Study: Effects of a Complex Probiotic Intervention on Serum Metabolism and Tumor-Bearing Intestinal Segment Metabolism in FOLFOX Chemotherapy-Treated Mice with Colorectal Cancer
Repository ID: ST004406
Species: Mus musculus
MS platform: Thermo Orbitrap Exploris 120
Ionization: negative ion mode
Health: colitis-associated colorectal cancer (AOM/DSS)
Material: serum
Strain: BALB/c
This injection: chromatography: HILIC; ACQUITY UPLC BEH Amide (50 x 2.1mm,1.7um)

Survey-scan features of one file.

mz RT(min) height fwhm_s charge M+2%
496.245 0.68 4.2e5 10 - -
435.222 0.68 3.9e5 3 - -
888.593 0.68 3.8e5 4 1 -
249.024 0.68 3.5e5 6 - -
309.081 0.68 3.4e5 4 - -
105.019 0.68 3.4e5 7 - -
789.503 0.68 3.3e5 6 - -
263.043 0.69 1.5e6 3 - -
215.013 0.69 1.4e6 14 - -
290.062 0.69 9.7e5 5 - -
531.271 0.69 9.7e5 12 1 -
186.055 0.69 8.9e5 3 - -
926.608 0.69 7.6e5 5 1 -
871.687 0.69 6.4e5 9 1 -
337.149 0.69 6.0e5 4 - -
159.029 0.69 5.1e5 8 - -
185.017 0.69 4.6e5 6 - -
942.581 0.69 4.2e5 5 - -
265.040 0.69 4.0e5 3 - -
1012.657 0.69 3.6e5 3 - -
399.183 0.69 3.5e5 5 - -
857.514 0.69 3.4e5 9 - -
874.575 0.69 3.0e5 3 - -
487.342 0.69 2.7e5 3 - -
228.027 0.71 1.1e6 13 - -
187.133 0.71 9.7e5 5 - -
270.170 0.71 8.8e5 6 - -
425.180 0.71 4.8e5 3 - -
172.990 0.71 3.0e5 5 - -
448.217 0.71 2.9e5 5 - -
309.118 0.71 2.7e5 6 - -
206.012 0.71 2.0e5 29 - -
335.151 0.71 1.8e5 7 - -
535.302 0.71 1.8e5 7 - -
191.072 0.72 7.5e5 3 - -
247.133 0.72 7.3e5 3 - -
172.957 0.72 6.5e5 8 - -
151.060 0.72 5.7e5 3 - -
250.967 0.72 4.7e5 4 - -
325.183 0.72 3.5e5 33 - -
375.253 0.72 3.5e5 3 - -
191.001 0.72 3.2e5 5 - -
91.040 0.72 3.1e5 3 - -
229.143 0.72 3.0e5 7 - -
511.303 0.72 3.0e5 10 - -
367.284 0.72 2.8e5 3 - -
553.299 0.72 2.5e5 3 - -
860.600 0.72 2.4e5 7 - -
238.064 0.72 2.2e5 5 - -
88.004 0.72 1.8e5 7 - -
533.285 0.72 1.4e5 9 - -
255.159 0.73 1.1e6 9 - -
277.073 0.73 5.3e5 3 - -
403.159 0.73 4.3e5 9 - -
453.174 0.73 4.0e5 9 - -
232.924 0.73 3.5e5 4 - -
361.235 0.73 3.2e5 3 - -
230.024 0.73 3.1e5 10 - -
363.250 0.73 3.0e5 5 - -
473.268 0.73 2.5e5 6 - -
314.983 0.73 2.4e5 3 - -
283.255 0.73 2.0e5 4 - -
241.216 0.73 1.8e5 25 - -
418.171 0.73 1.5e5 3 - -
313.092 0.74 1.1e6 5 1 -
91.055 0.74 8.9e5 6 - -
135.044 0.74 6.5e5 4 - -
321.136 0.74 2.5e5 5 - -
765.455 0.74 2.0e5 11 - -
124.971 0.74 1.9e5 19 - -
97.040 0.74 1.4e5 25 - -
140.009 0.75 1.5e6 5 - -
183.015 0.75 4.0e5 5 - -
97.004 0.75 3.5e5 5 - -
172.036 0.75 3.4e5 5 - -
315.082 0.75 3.2e5 3 - -
217.047 0.75 2.2e5 5 - -
249.061 0.75 1.9e5 8 - -
903.548 0.75 1.3e5 16 - -
751.440 0.76 5.9e5 14 1 -
901.540 0.76 5.5e5 29 - -
778.533 0.76 3.0e5 9 - -
753.454 0.76 2.9e5 13 - -
926.565 0.76 2.8e5 8 - -
537.287 0.76 2.8e5 4 - -
355.284 0.76 2.7e5 3 - -
942.540 0.76 1.5e5 8 - -
784.518 0.76 1.5e5 14 - -
156.045 0.76 1.4e5 11 - -
297.152 0.76 1.3e5 26 - -
850.598 0.76 1.3e5 8 - -
199.133 0.76 1.1e5 3 - -
741.507 0.76 1.1e5 7 - -
867.548 0.76 1.1e5 6 - -
211.133 0.77 7.6e5 5 - -
896.597 0.77 4.4e5 11 - -
281.138 0.77 2.3e5 4 - -
87.002 0.77 2.2e5 12 - -
245.042 0.77 1.8e5 5 - -
769.556 0.77 1.1e5 4 - -
